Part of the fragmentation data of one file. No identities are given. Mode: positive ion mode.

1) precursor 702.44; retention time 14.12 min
692.6697 Th, 344
691.8873 Th, 192
685.3212 Th, 482
684.3965 Th, 999
683.2932 Th, 787
666.2595 Th, 172
659.2858 Th, 207
658.3752 Th, 215
657.2933 Th, 324
587.4692 Th, 175
573.2911 Th, 194
528.3105 Th, 147
527.2655 Th, 268
328.3109 Th, 196

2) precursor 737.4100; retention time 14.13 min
728.6630 Th, 132
727.8451 Th, 156
727.0941 Th, 105
720.3777 Th, 417
719.4377 Th, 999
718.4034 Th, 680
693.3628 Th, 213
692.2847 Th, 280
623.3663 Th, 117
622.4329 Th, 172
621.4344 Th, 163
616.3486 Th, 142
608.4336 Th, 308
607.4208 Th, 140

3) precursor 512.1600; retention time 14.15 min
503.5097 Th, 380
502.2200 Th, 498
495.3341 Th, 439
494.3000 Th, 999
493.2889 Th, 736
468.2864 Th, 254
399.2178 Th, 242
398.2760 Th, 262
397.3868 Th, 247
396.2935 Th, 446
392.1117 Th, 216
383.2789 Th, 272
365.2426 Th, 360
349.2459 Th, 192

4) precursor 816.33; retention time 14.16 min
799.4187 Th, 591
798.4556 Th, 938
797.3925 Th, 999
786.1891 Th, 250
771.4255 Th, 268
729.3555 Th, 425
711.2828 Th, 357
684.2599 Th, 449
625.3470 Th, 366
557.1943 Th, 326
539.4101 Th, 500
471.4198 Th, 394
453.3251 Th, 405
367.3279 Th, 218

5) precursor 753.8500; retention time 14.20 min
737.4907 Th, 334
736.3715 Th, 999
735.4285 Th, 711
734.4980 Th, 508
710.4519 Th, 352
709.4525 Th, 281
639.5151 Th, 215
626.2443 Th, 218
625.3999 Th, 226
624.5504 Th, 384
623.4116 Th, 249
593.3657 Th, 393
429.1395 Th, 550
249.1902 Th, 231

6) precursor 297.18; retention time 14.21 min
289.3268 Th, 229
281.2592 Th, 169
280.1888 Th, 531
279.1710 Th, 895
278.1538 Th, 694
253.1538 Th, 172
252.1298 Th, 157
251.2977 Th, 218
250.2177 Th, 137
238.0863 Th, 143
236.8855 Th, 999
207.1611 Th, 181
182.2038 Th, 111
166.0197 Th, 161

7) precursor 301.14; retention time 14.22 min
293.0407 Th, 181
291.9561 Th, 150
284.1971 Th, 99
283.1990 Th, 263
282.1887 Th, 160
245.2223 Th, 65
229.1643 Th, 60
215.1318 Th, 69
214.1646 Th, 303
213.1890 Th, 219
211.2339 Th, 67
196.0912 Th, 144
195.1854 Th, 78
132.1509 Th, 999

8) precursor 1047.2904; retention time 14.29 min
1030.5895 Th, 386
1029.6064 Th, 652
1028.4923 Th, 999
1018.6042 Th, 127
1010.6155 Th, 170
1002.4136 Th, 169
998.6027 Th, 148
986.4050 Th, 270
985.5660 Th, 192
984.3911 Th, 186
955.3832 Th, 146
917.2065 Th, 150
899.4934 Th, 169
543.1543 Th, 465

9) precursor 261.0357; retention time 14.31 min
247.1758 Th, 193
246.1599 Th, 320
245.0986 Th, 923
244.1170 Th, 999
240.3054 Th, 91
226.2032 Th, 118
219.0283 Th, 240
217.2302 Th, 260
203.0693 Th, 132
187.1857 Th, 92
173.1843 Th, 194
148.1620 Th, 140
130.1729 Th, 123
118.1438 Th, 123

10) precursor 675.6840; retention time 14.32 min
668.1339 Th, 392
667.2501 Th, 316
660.3441 Th, 495
659.3461 Th, 999
658.3647 Th, 980
634.4138 Th, 206
632.4312 Th, 214
548.3866 Th, 238
545.2571 Th, 220
535.5151 Th, 519
527.2422 Th, 306
515.3171 Th, 230
339.4049 Th, 499
338.4162 Th, 564

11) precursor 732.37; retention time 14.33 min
716.4039 Th, 253
715.4279 Th, 886
714.5015 Th, 999
713.3499 Th, 677
689.4196 Th, 273
688.3946 Th, 198
672.3621 Th, 254
671.3424 Th, 797
569.1246 Th, 372
552.2180 Th, 262
551.2487 Th, 861
527.2617 Th, 462
509.2766 Th, 261
389.2248 Th, 312

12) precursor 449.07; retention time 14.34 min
440.9996 Th, 174
440.1212 Th, 540
439.0672 Th, 486
432.2251 Th, 331
431.2444 Th, 848
430.2775 Th, 847
413.2731 Th, 194
412.2347 Th, 168
403.2176 Th, 559
381.1990 Th, 433
263.2480 Th, 201
227.2141 Th, 277
226.0808 Th, 999
223.0318 Th, 594

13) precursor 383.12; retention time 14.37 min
374.3168 Th, 170
366.2621 Th, 166
365.2975 Th, 286
364.3364 Th, 286
347.3175 Th, 66
271.9811 Th, 111
270.2836 Th, 103
269.1970 Th, 67
251.1604 Th, 125
237.1349 Th, 65
213.2252 Th, 52
211.2115 Th, 59
203.0769 Th, 999
173.1789 Th, 56

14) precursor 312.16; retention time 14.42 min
305.2761 Th, 164
302.9523 Th, 461
302.1878 Th, 317
295.2674 Th, 185
294.2009 Th, 970
293.2339 Th, 897
276.2127 Th, 128
268.2097 Th, 150
267.3130 Th, 162
265.3100 Th, 201
254.3183 Th, 125
221.0621 Th, 999
215.2577 Th, 296
156.1866 Th, 164

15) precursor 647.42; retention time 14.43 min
638.0925 Th, 385
637.1352 Th, 405
630.3066 Th, 335
629.3126 Th, 809
628.2901 Th, 999
602.3395 Th, 204
588.5209 Th, 238
534.3436 Th, 142
533.4133 Th, 146
532.3745 Th, 169
531.3182 Th, 241
527.2045 Th, 431
518.2729 Th, 163
500.4124 Th, 180

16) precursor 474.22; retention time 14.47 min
465.4868 Th, 232
457.2971 Th, 420
456.2842 Th, 999
455.2798 Th, 612
438.3074 Th, 155
361.2950 Th, 176
360.2974 Th, 240
359.4370 Th, 227
345.2744 Th, 180
343.2339 Th, 224
263.2898 Th, 178
246.1669 Th, 164
245.1274 Th, 299
244.1415 Th, 171

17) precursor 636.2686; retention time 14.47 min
627.0536 Th, 415
626.0649 Th, 390
619.4325 Th, 519
618.3571 Th, 957
617.4441 Th, 851
600.3446 Th, 162
592.3902 Th, 166
591.5493 Th, 185
522.1364 Th, 154
507.1813 Th, 169
506.1792 Th, 160
486.7947 Th, 190
471.8479 Th, 165
325.1193 Th, 999

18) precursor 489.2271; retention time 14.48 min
472.3042 Th, 310
471.3115 Th, 999
470.2792 Th, 698
453.3434 Th, 159
445.2635 Th, 136
375.1961 Th, 195
374.2482 Th, 152
371.2324 Th, 151
358.2214 Th, 144
357.2401 Th, 229
326.2791 Th, 128
276.2884 Th, 133
261.1602 Th, 185
260.2345 Th, 146

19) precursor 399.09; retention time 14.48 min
390.8459 Th, 255
389.9784 Th, 642
389.1313 Th, 508
382.2576 Th, 359
381.2849 Th, 948
380.2481 Th, 999
298.1772 Th, 413
286.1843 Th, 649
268.1218 Th, 334
267.1390 Th, 457
251.2069 Th, 400
250.1503 Th, 793
229.1757 Th, 563
176.1019 Th, 701

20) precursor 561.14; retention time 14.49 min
551.8947 Th, 169
551.1418 Th, 509
544.3256 Th, 263
543.2932 Th, 704
542.3140 Th, 999
525.2465 Th, 148
516.3300 Th, 144
498.4852 Th, 132
471.2911 Th, 133
445.3941 Th, 238
432.3222 Th, 257
429.3577 Th, 126
414.2505 Th, 168
413.3337 Th, 188

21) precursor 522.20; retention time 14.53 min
513.8246 Th, 163
513.0378 Th, 519
512.1773 Th, 662
505.4256 Th, 301
504.3322 Th, 999
503.3402 Th, 984
486.3558 Th, 214
478.3259 Th, 205
477.3840 Th, 157
460.7154 Th, 171
407.2333 Th, 170
393.4020 Th, 202
375.3128 Th, 159
359.2422 Th, 182

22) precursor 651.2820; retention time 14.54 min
641.7185 Th, 365
640.8630 Th, 276
634.3949 Th, 193
633.3354 Th, 745
632.3642 Th, 999
628.2825 Th, 126
607.3020 Th, 215
606.2648 Th, 297
592.3235 Th, 137
537.3904 Th, 198
535.3385 Th, 315
522.2979 Th, 227
521.2955 Th, 131
504.3872 Th, 127

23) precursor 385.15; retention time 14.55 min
376.9132 Th, 307
376.0406 Th, 364
375.0786 Th, 221
368.3835 Th, 347
367.2252 Th, 591
366.2177 Th, 512
299.2535 Th, 999
286.2771 Th, 175
281.2321 Th, 873
270.3203 Th, 200
251.2230 Th, 207
215.1962 Th, 201
213.1295 Th, 819
195.0953 Th, 215

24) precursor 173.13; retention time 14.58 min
160.1431 Th, 57
156.1226 Th, 190
155.1856 Th, 999
154.1625 Th, 302
145.1340 Th, 64
136.9635 Th, 91
130.1040 Th, 72
128.1543 Th, 106
127.1262 Th, 191
116.1134 Th, 317
113.1550 Th, 95

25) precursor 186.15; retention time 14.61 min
176.9293 Th, 67
176.1890 Th, 49
169.1118 Th, 999
168.0231 Th, 621
167.0806 Th, 256
157.1736 Th, 71
142.1042 Th, 69
140.1563 Th, 50
105.0294 Th, 182
86.1077 Th, 74

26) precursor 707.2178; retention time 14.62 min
699.6439 Th, 186
698.7390 Th, 348
692.3680 Th, 255
691.3384 Th, 423
690.4042 Th, 999
689.4431 Th, 358
665.4714 Th, 124
664.3793 Th, 190
663.0953 Th, 117
594.2698 Th, 168
593.4316 Th, 137
579.4871 Th, 193
366.2713 Th, 252
365.1412 Th, 276

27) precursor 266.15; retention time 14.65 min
249.1758 Th, 196
248.1578 Th, 999
247.1692 Th, 362
237.0691 Th, 129
236.0018 Th, 73
221.1261 Th, 99
220.1153 Th, 114
219.0033 Th, 142
207.1425 Th, 76
206.1820 Th, 99
205.1703 Th, 227
166.2138 Th, 446
144.0833 Th, 235
129.1677 Th, 106

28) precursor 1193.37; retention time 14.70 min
1174.3956 Th, 84
1133.3699 Th, 433
1132.2853 Th, 999
1131.2977 Th, 466
1072.3121 Th, 90
1031.3666 Th, 187
1030.2877 Th, 459
1029.2975 Th, 308
1013.4275 Th, 79
1012.3822 Th, 165
1011.2833 Th, 77
869.3523 Th, 72
868.3561 Th, 205
867.3138 Th, 167

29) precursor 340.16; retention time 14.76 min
331.8940 Th, 101
330.8743 Th, 306
330.2066 Th, 207
323.3438 Th, 114
322.3299 Th, 999
321.2265 Th, 243
304.3106 Th, 725
296.3425 Th, 62
282.2923 Th, 64
251.2003 Th, 84
241.2644 Th, 138
227.1602 Th, 67
226.1580 Th, 70
159.0659 Th, 70

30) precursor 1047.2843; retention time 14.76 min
1033.4937 Th, 467
1032.4630 Th, 412
1031.4969 Th, 999
1030.5396 Th, 982
1019.5276 Th, 310
1005.5769 Th, 256
1004.5687 Th, 538
986.1991 Th, 391
975.5144 Th, 319
969.4196 Th, 379
966.5367 Th, 233
944.5275 Th, 320
921.1368 Th, 229
885.6805 Th, 244

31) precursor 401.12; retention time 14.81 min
392.9758 Th, 505
392.0053 Th, 820
391.1916 Th, 566
384.1961 Th, 583
383.2277 Th, 999
382.2385 Th, 595
311.2227 Th, 307
288.3124 Th, 483
286.1516 Th, 279
270.3269 Th, 342
245.1408 Th, 388
230.2202 Th, 362
229.1704 Th, 514
178.1711 Th, 297

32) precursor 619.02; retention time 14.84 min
610.0784 Th, 199
609.1020 Th, 365
602.4091 Th, 95
601.3899 Th, 564
600.4352 Th, 999
599.7666 Th, 127
588.4072 Th, 116
582.3074 Th, 144
574.2781 Th, 186
504.4279 Th, 147
503.4519 Th, 265
490.3609 Th, 133
487.3021 Th, 107
472.3310 Th, 186

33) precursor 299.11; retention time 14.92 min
281.2142 Th, 68
214.1208 Th, 74
213.1073 Th, 999
195.1235 Th, 474
136.1314 Th, 141

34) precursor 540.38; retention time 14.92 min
532.1211 Th, 350
531.1576 Th, 740
529.9997 Th, 701
524.3055 Th, 218
523.2244 Th, 903
522.2810 Th, 999
521.2549 Th, 860
496.3386 Th, 202
495.2628 Th, 198
426.1892 Th, 307
411.3236 Th, 264
408.2037 Th, 221
365.1732 Th, 347
197.0602 Th, 313

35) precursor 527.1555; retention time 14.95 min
520.5273 Th, 129
519.6083 Th, 159
512.3032 Th, 195
511.3193 Th, 423
510.2267 Th, 641
469.2468 Th, 224
468.2246 Th, 702
467.2271 Th, 136
367.2183 Th, 232
366.2250 Th, 999
365.1905 Th, 635
349.1786 Th, 195
348.1945 Th, 898
347.1225 Th, 584

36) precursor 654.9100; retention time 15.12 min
646.1196 Th, 477
644.8783 Th, 602
638.4936 Th, 346
637.3393 Th, 802
636.4065 Th, 999
635.3798 Th, 679
540.3456 Th, 233
539.3522 Th, 228
538.3257 Th, 249
527.2463 Th, 258
526.3751 Th, 236
525.4540 Th, 189
524.2907 Th, 201
509.2984 Th, 270

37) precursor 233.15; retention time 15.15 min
223.8832 Th, 65
216.1960 Th, 167
215.1853 Th, 999
214.1238 Th, 217
212.1843 Th, 64
197.1740 Th, 47
187.1683 Th, 261
186.1034 Th, 109
72.1057 Th, 99

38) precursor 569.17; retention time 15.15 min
560.6080 Th, 211
559.8362 Th, 228
559.0675 Th, 412
552.3680 Th, 303
551.2762 Th, 931
550.3420 Th, 413
510.2615 Th, 186
509.1809 Th, 672
455.4364 Th, 213
407.3155 Th, 221
390.3103 Th, 141
389.1218 Th, 999
365.2238 Th, 659
226.0522 Th, 543

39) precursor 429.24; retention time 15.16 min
421.0064 Th, 200
420.2951 Th, 265
419.5001 Th, 486
413.3740 Th, 162
412.3888 Th, 282
411.2228 Th, 743
410.2165 Th, 537
339.1483 Th, 135
315.1891 Th, 170
249.1797 Th, 270
245.1577 Th, 157
244.2177 Th, 155
215.2041 Th, 162
203.2101 Th, 999

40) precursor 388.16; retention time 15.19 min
372.3430 Th, 255
371.2690 Th, 692
370.3410 Th, 868
369.2974 Th, 999
299.2616 Th, 185
288.3169 Th, 392
260.0634 Th, 235
256.2239 Th, 242
253.2417 Th, 192
242.2026 Th, 266
211.2362 Th, 185
175.1538 Th, 378
147.1608 Th, 206
129.0685 Th, 212

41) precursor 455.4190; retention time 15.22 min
447.5067 Th, 240
446.4909 Th, 504
445.4066 Th, 689
439.3180 Th, 225
438.2501 Th, 722
437.2700 Th, 999
436.3375 Th, 686
342.2403 Th, 210
341.2809 Th, 353
338.2890 Th, 202
326.2117 Th, 196
324.1450 Th, 207
244.2316 Th, 421
229.2593 Th, 204

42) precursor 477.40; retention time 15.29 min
469.0640 Th, 278
468.0537 Th, 459
467.2540 Th, 237
460.2114 Th, 383
459.2841 Th, 838
458.3177 Th, 999
441.2823 Th, 166
440.3462 Th, 136
433.2791 Th, 149
432.1951 Th, 140
365.1794 Th, 193
345.2013 Th, 142
330.2119 Th, 180
263.2868 Th, 381

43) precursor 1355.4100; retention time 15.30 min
1295.2991 Th, 349
1294.3207 Th, 719
1293.3430 Th, 999
1233.4028 Th, 119
1193.4248 Th, 234
1192.3981 Th, 426
1191.3220 Th, 481
1174.3931 Th, 157
1173.3776 Th, 187
1031.3170 Th, 106
1030.4293 Th, 201
1029.2882 Th, 308
1011.2876 Th, 123
867.2791 Th, 152

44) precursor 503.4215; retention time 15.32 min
495.0712 Th, 200
494.1298 Th, 474
493.2408 Th, 180
487.3826 Th, 247
486.3058 Th, 848
485.3351 Th, 999
484.3765 Th, 637
468.3906 Th, 163
389.2728 Th, 271
388.3535 Th, 180
372.2881 Th, 169
371.3002 Th, 302
356.2241 Th, 162
288.2532 Th, 215

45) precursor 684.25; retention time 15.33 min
675.0792 Th, 339
674.0910 Th, 376
668.4811 Th, 167
667.3370 Th, 528
666.3756 Th, 999
665.3057 Th, 934
648.4161 Th, 173
641.4459 Th, 203
569.3847 Th, 261
568.3320 Th, 172
555.3130 Th, 157
553.3452 Th, 159
527.1428 Th, 368
341.2266 Th, 201

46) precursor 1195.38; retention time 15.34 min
1178.3839 Th, 130
1177.2272 Th, 272
1176.3987 Th, 201
1135.3459 Th, 372
1134.3448 Th, 999
1133.7323 Th, 285
1033.3339 Th, 143
1032.2806 Th, 557
1031.3143 Th, 129
1014.2742 Th, 149
1013.2736 Th, 239
870.3641 Th, 206
690.4025 Th, 239
689.5981 Th, 264

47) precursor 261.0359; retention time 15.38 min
254.7338 Th, 71
244.2451 Th, 173
243.2374 Th, 923
242.2378 Th, 661
226.1758 Th, 50
148.1868 Th, 341
147.1364 Th, 294
129.1129 Th, 999

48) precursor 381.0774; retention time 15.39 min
373.0422 Th, 373
372.0370 Th, 587
371.0472 Th, 935
369.9824 Th, 168
364.2715 Th, 243
363.1875 Th, 999
362.1502 Th, 885
350.2018 Th, 198
345.2259 Th, 191
334.0206 Th, 187
324.3307 Th, 187
300.0257 Th, 150
218.2516 Th, 147
159.1012 Th, 359

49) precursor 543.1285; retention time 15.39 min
535.0134 Th, 433
534.0718 Th, 358
533.2716 Th, 885
526.4831 Th, 396
525.3808 Th, 999
524.3649 Th, 679
507.2773 Th, 176
443.2040 Th, 158
428.3478 Th, 358
415.2203 Th, 158
413.1444 Th, 191
411.3500 Th, 178
363.1451 Th, 183
321.1960 Th, 300

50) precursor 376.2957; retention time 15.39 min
367.9272 Th, 109
359.2795 Th, 248
358.2960 Th, 581
357.2726 Th, 999
345.0771 Th, 185
340.2949 Th, 168
285.3553 Th, 298
262.1787 Th, 150
258.2343 Th, 168
244.2157 Th, 191
243.1169 Th, 190
242.1099 Th, 105
228.2134 Th, 170
213.1931 Th, 192

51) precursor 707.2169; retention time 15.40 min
696.4979 Th, 195
695.5630 Th, 233
694.7113 Th, 375
689.6099 Th, 178
688.3479 Th, 573
687.3787 Th, 999
686.3755 Th, 904
685.3918 Th, 492
660.4741 Th, 264
590.3610 Th, 219
588.5397 Th, 204
575.5135 Th, 179
543.3269 Th, 238
363.1705 Th, 207

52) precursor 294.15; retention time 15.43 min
287.1826 Th, 179
277.2130 Th, 322
276.1813 Th, 915
275.2146 Th, 999
270.2862 Th, 103
249.1687 Th, 172
248.1152 Th, 174
247.2256 Th, 588
244.1303 Th, 147
235.1476 Th, 93
234.2183 Th, 102
233.2940 Th, 160
140.0995 Th, 186
129.0322 Th, 246

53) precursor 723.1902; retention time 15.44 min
715.3275 Th, 261
708.3246 Th, 539
707.3623 Th, 999
706.3041 Th, 748
682.3235 Th, 275
681.3145 Th, 226
680.3974 Th, 160
635.7794 Th, 147
611.3532 Th, 251
610.2679 Th, 263
597.3270 Th, 172
596.3746 Th, 164
595.2451 Th, 201
578.4650 Th, 154

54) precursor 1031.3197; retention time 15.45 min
1016.3435 Th, 375
1015.3829 Th, 834
1014.3821 Th, 804
1006.5515 Th, 237
989.5366 Th, 261
985.4591 Th, 308
973.3138 Th, 336
972.3518 Th, 999
971.5459 Th, 517
912.1967 Th, 264
870.3456 Th, 394
708.7908 Th, 360
528.3069 Th, 859
527.2395 Th, 397

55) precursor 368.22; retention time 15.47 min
361.3978 Th, 104
359.3257 Th, 304
351.1741 Th, 244
350.2372 Th, 845
349.1368 Th, 999
332.2980 Th, 150
307.3061 Th, 469
306.3486 Th, 113
278.3312 Th, 104
252.2617 Th, 109
205.1045 Th, 402
204.1178 Th, 156
203.2290 Th, 174
156.1412 Th, 190

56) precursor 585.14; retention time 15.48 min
575.5347 Th, 335
574.8871 Th, 226
568.3939 Th, 210
567.2865 Th, 790
566.2771 Th, 999
548.2574 Th, 138
541.4488 Th, 146
540.2834 Th, 207
527.3381 Th, 373
525.2423 Th, 145
472.3002 Th, 165
471.3892 Th, 197
469.3450 Th, 172
456.2705 Th, 246

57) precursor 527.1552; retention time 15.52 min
510.1986 Th, 83
509.2509 Th, 246
508.5329 Th, 48
468.2582 Th, 103
467.1982 Th, 498
407.2488 Th, 48
366.2341 Th, 117
365.1368 Th, 999
348.2742 Th, 110
347.2030 Th, 876
305.2132 Th, 56
203.1617 Th, 49
185.0353 Th, 43

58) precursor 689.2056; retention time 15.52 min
672.2706 Th, 50
671.3186 Th, 140
670.5380 Th, 58
630.2580 Th, 135
629.2394 Th, 541
569.2593 Th, 49
528.2285 Th, 192
527.1721 Th, 999
510.3758 Th, 123
509.2837 Th, 730
467.3182 Th, 64
365.2251 Th, 278
347.1882 Th, 357

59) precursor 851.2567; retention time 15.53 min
833.3302 Th, 132
792.2472 Th, 219
791.2952 Th, 875
731.2183 Th, 95
690.2564 Th, 178
689.2018 Th, 999
672.3832 Th, 102
671.3203 Th, 612
629.2866 Th, 82
528.3827 Th, 90
527.2958 Th, 684
510.2874 Th, 81
509.2040 Th, 607
347.1534 Th, 221

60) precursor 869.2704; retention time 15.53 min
850.5087 Th, 185
849.3494 Th, 603
848.3733 Th, 593
847.4465 Th, 424
830.3879 Th, 143
809.3940 Th, 126
808.3750 Th, 234
807.3007 Th, 999
753.5116 Th, 136
738.4333 Th, 125
705.1866 Th, 569
687.0884 Th, 274
543.3717 Th, 122
525.1564 Th, 178

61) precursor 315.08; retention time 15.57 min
307.2378 Th, 154
298.1834 Th, 427
297.2324 Th, 566
296.1705 Th, 999
272.3032 Th, 87
259.2393 Th, 129
255.1893 Th, 77
229.2214 Th, 135
217.2400 Th, 89
215.2246 Th, 81
199.1136 Th, 79
197.2440 Th, 125
136.0599 Th, 99
135.0433 Th, 114

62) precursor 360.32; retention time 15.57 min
344.3016 Th, 145
343.3402 Th, 336
342.2804 Th, 543
341.2986 Th, 363
324.9947 Th, 999
246.1980 Th, 124
242.2449 Th, 162
229.2491 Th, 308
228.2388 Th, 301
227.0935 Th, 259
213.0982 Th, 326
183.1793 Th, 123
175.1897 Th, 151
147.1725 Th, 317

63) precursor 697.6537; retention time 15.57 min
687.6960 Th, 211
680.3214 Th, 373
679.3179 Th, 564
678.2688 Th, 502
653.5016 Th, 124
583.4311 Th, 114
581.4835 Th, 116
568.3617 Th, 119
565.2858 Th, 133
528.2810 Th, 223
527.3114 Th, 999
445.0916 Th, 185
429.2824 Th, 107
396.2498 Th, 114

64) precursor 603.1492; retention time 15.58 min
594.0820 Th, 191
593.2273 Th, 475
586.3619 Th, 268
585.3740 Th, 912
584.3933 Th, 999
566.2870 Th, 154
558.4174 Th, 193
528.4482 Th, 245
487.3556 Th, 216
474.2983 Th, 201
473.2570 Th, 161
471.3196 Th, 225
456.3922 Th, 265
455.3499 Th, 225

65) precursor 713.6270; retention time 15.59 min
704.2478 Th, 188
703.3055 Th, 350
696.4055 Th, 580
695.4099 Th, 999
694.2948 Th, 627
670.1584 Th, 194
669.3077 Th, 206
599.4120 Th, 234
598.3306 Th, 238
597.3804 Th, 207
581.3326 Th, 204
528.2167 Th, 211
527.1744 Th, 725
370.2145 Th, 282

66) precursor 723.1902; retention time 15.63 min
714.2019 Th, 161
713.3147 Th, 146
706.3561 Th, 785
705.3269 Th, 999
704.3240 Th, 496
687.3724 Th, 182
680.3895 Th, 218
679.2834 Th, 188
663.4147 Th, 174
609.4008 Th, 192
595.4824 Th, 179
594.4235 Th, 250
527.2163 Th, 182
381.1400 Th, 544

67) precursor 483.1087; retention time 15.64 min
474.9558 Th, 186
474.1194 Th, 500
473.2189 Th, 608
466.2130 Th, 475
465.3131 Th, 999
464.2568 Th, 949
447.2434 Th, 183
427.0092 Th, 200
369.2415 Th, 254
352.2529 Th, 184
351.2527 Th, 195
268.1571 Th, 210
255.2380 Th, 169
140.0786 Th, 496

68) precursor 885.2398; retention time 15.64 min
875.6576 Th, 257
869.4362 Th, 302
868.4716 Th, 805
867.5223 Th, 999
866.4355 Th, 831
865.5505 Th, 435
854.7888 Th, 211
850.5004 Th, 237
841.3142 Th, 406
826.5721 Th, 245
771.3794 Th, 224
689.1923 Th, 203
551.5443 Th, 211
543.0795 Th, 988

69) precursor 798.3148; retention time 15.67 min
789.1552 Th, 203
788.0825 Th, 415
781.3807 Th, 401
780.3612 Th, 966
779.3209 Th, 999
766.5948 Th, 209
761.3937 Th, 212
755.5825 Th, 332
754.5103 Th, 280
753.3959 Th, 257
739.7419 Th, 191
682.3769 Th, 544
670.3842 Th, 255
625.4467 Th, 257

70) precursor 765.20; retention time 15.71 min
749.3928 Th, 163
748.4995 Th, 445
747.5674 Th, 999
746.5209 Th, 621
721.4214 Th, 212
720.5121 Th, 155
705.0270 Th, 258
690.3110 Th, 160
689.3232 Th, 280
652.1256 Th, 166
651.0307 Th, 200
649.4670 Th, 201
537.4091 Th, 188
423.1002 Th, 189

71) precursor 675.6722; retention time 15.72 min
665.6321 Th, 219
658.3908 Th, 311
657.2887 Th, 858
656.3075 Th, 999
639.5278 Th, 146
631.3146 Th, 127
630.3901 Th, 305
629.5978 Th, 118
614.1578 Th, 115
561.3367 Th, 114
559.2218 Th, 305
546.2177 Th, 186
545.3503 Th, 104
527.3495 Th, 186

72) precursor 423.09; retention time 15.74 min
414.0270 Th, 492
413.0970 Th, 334
406.2562 Th, 185
405.2497 Th, 806
404.3140 Th, 999
387.2682 Th, 236
386.3087 Th, 329
372.8034 Th, 126
368.3404 Th, 143
365.2402 Th, 252
339.2393 Th, 144
338.2417 Th, 497
276.2501 Th, 143
241.1844 Th, 125

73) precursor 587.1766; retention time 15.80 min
578.0498 Th, 246
577.1255 Th, 337
570.3783 Th, 254
569.3051 Th, 767
568.2866 Th, 999
551.2722 Th, 158
542.2994 Th, 204
528.2073 Th, 153
473.3502 Th, 237
458.3740 Th, 235
457.3044 Th, 142
455.2724 Th, 138
440.3947 Th, 148
439.3152 Th, 160

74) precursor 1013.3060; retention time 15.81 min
995.4052 Th, 101
954.3475 Th, 234
953.3217 Th, 999
893.2998 Th, 120
852.4226 Th, 155
851.3602 Th, 838
834.3755 Th, 113
833.2683 Th, 481
791.2571 Th, 109
689.2359 Th, 599
671.2870 Th, 417
527.3026 Th, 251
509.2156 Th, 320
347.2751 Th, 99

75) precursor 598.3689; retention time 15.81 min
588.5430 Th, 515
581.2930 Th, 242
580.3217 Th, 617
579.4175 Th, 999
567.2418 Th, 164
554.3433 Th, 171
553.3473 Th, 229
516.0892 Th, 230
484.3097 Th, 235
482.3806 Th, 197
469.3371 Th, 151
468.3069 Th, 174
466.1646 Th, 192
426.2765 Th, 138

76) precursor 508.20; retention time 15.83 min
499.5704 Th, 306
498.5119 Th, 387
491.3258 Th, 219
490.2895 Th, 527
489.2570 Th, 399
472.4119 Th, 113
426.3582 Th, 227
393.2632 Th, 126
347.1717 Th, 999
345.3379 Th, 187
311.2417 Th, 229
310.2361 Th, 125
279.2845 Th, 116
166.0954 Th, 138

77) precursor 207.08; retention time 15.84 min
190.1850 Th, 97
189.1347 Th, 999
122.1160 Th, 286

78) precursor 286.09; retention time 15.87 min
269.1768 Th, 592
268.1765 Th, 999
267.1718 Th, 624
257.1758 Th, 289
252.2316 Th, 215
251.3102 Th, 184
241.1905 Th, 173
227.0993 Th, 333
226.1429 Th, 283
212.1665 Th, 174
208.2128 Th, 182
185.0510 Th, 418
155.1836 Th, 152
110.1043 Th, 153

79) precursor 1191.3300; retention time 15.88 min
1173.4738 Th, 77
1172.6310 Th, 44
1132.4259 Th, 240
1131.3535 Th, 999
1071.2662 Th, 122
1030.3942 Th, 81
1029.2859 Th, 499
1011.3152 Th, 171
867.2919 Th, 244
849.2598 Th, 71
705.3515 Th, 57

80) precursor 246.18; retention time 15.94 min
230.2490 Th, 111
229.2831 Th, 999
228.1417 Th, 321
227.1289 Th, 89
200.1105 Th, 49
189.1683 Th, 64
185.1971 Th, 81
172.2088 Th, 89
158.1746 Th, 58
148.1347 Th, 65
147.1537 Th, 100
146.1263 Th, 343
129.1406 Th, 382
86.1230 Th, 301

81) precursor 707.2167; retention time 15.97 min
697.6630 Th, 48
696.7537 Th, 82
690.2722 Th, 70
689.3852 Th, 240
688.4332 Th, 227
687.4730 Th, 184
671.3481 Th, 46
670.3469 Th, 45
661.4918 Th, 66
590.4902 Th, 41
577.3009 Th, 47
559.3577 Th, 51
543.2228 Th, 54
365.1575 Th, 999

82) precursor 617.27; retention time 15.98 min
608.1487 Th, 401
607.0630 Th, 520
601.4958 Th, 177
600.3546 Th, 388
599.3535 Th, 995
598.3318 Th, 999
573.5013 Th, 175
557.2538 Th, 233
512.3309 Th, 195
503.2798 Th, 198
502.4133 Th, 218
486.2514 Th, 189
485.3339 Th, 237
470.3902 Th, 218

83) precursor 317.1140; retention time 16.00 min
308.7865 Th, 221
307.9293 Th, 871
307.1356 Th, 470
300.3506 Th, 305
299.2712 Th, 999
298.1858 Th, 679
272.2097 Th, 202
259.1551 Th, 208
217.2754 Th, 204
195.9514 Th, 308
185.2177 Th, 219
147.1059 Th, 673
130.0556 Th, 261
129.1301 Th, 445

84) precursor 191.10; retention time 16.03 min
182.0990 Th, 127
175.1781 Th, 63
174.0936 Th, 332
173.1544 Th, 999
161.1950 Th, 42
150.1238 Th, 137
148.1705 Th, 55
146.1724 Th, 43
145.1823 Th, 57
123.1100 Th, 74

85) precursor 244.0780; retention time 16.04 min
235.0324 Th, 362
234.1390 Th, 124
228.1266 Th, 115
227.1873 Th, 560
226.2092 Th, 999
225.1101 Th, 292
215.2165 Th, 51
209.1117 Th, 135
198.1951 Th, 136
185.1630 Th, 248
147.0913 Th, 50
130.1536 Th, 62
129.1313 Th, 175
112.1527 Th, 108

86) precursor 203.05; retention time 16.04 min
194.8577 Th, 174
185.1876 Th, 999
159.1667 Th, 63
158.2014 Th, 313
157.1553 Th, 713
156.1244 Th, 293
132.1180 Th, 784
130.1378 Th, 141
129.1237 Th, 249
118.1071 Th, 92
116.1353 Th, 192
115.1052 Th, 74
112.1445 Th, 74
84.1141 Th, 127

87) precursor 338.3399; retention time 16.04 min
322.2620 Th, 48
321.3420 Th, 999
320.3026 Th, 116
319.2983 Th, 127
303.2975 Th, 665
257.2935 Th, 56
240.2514 Th, 66
226.2069 Th, 76
205.2427 Th, 42
198.1569 Th, 47
135.1620 Th, 44

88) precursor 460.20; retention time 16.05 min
450.8608 Th, 344
450.1779 Th, 521
443.2771 Th, 160
442.2898 Th, 808
441.3062 Th, 999
424.2901 Th, 267
423.3173 Th, 140
415.2114 Th, 156
402.3974 Th, 603
388.3578 Th, 156
346.3062 Th, 201
331.2522 Th, 163
326.3442 Th, 121
313.2971 Th, 162

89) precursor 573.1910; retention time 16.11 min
564.1901 Th, 274
563.2867 Th, 397
556.3278 Th, 461
555.3147 Th, 999
554.2883 Th, 619
487.1914 Th, 579
469.2148 Th, 427
459.4861 Th, 214
458.3282 Th, 195
457.3324 Th, 169
441.1914 Th, 176
426.3050 Th, 169
401.2533 Th, 491
383.1488 Th, 320

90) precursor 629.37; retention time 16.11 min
620.1636 Th, 261
619.2184 Th, 803
612.3365 Th, 427
611.3632 Th, 917
610.4361 Th, 999
584.3583 Th, 264
570.3843 Th, 260
569.3066 Th, 182
516.3621 Th, 300
513.4162 Th, 343
509.2759 Th, 180
500.3276 Th, 223
482.3678 Th, 219
467.2854 Th, 250

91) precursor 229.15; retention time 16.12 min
212.1397 Th, 102
211.1768 Th, 423
184.1354 Th, 66
183.1069 Th, 111
169.1876 Th, 88
116.0956 Th, 999

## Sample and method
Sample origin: Bacillus
MS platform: LTQ FT
Material: bacterial colony
Method: nanoDESI LTQ FT
Dataset: MS/MS networking guided analysis of molecule and gene cluster families - Figure 1
Accession: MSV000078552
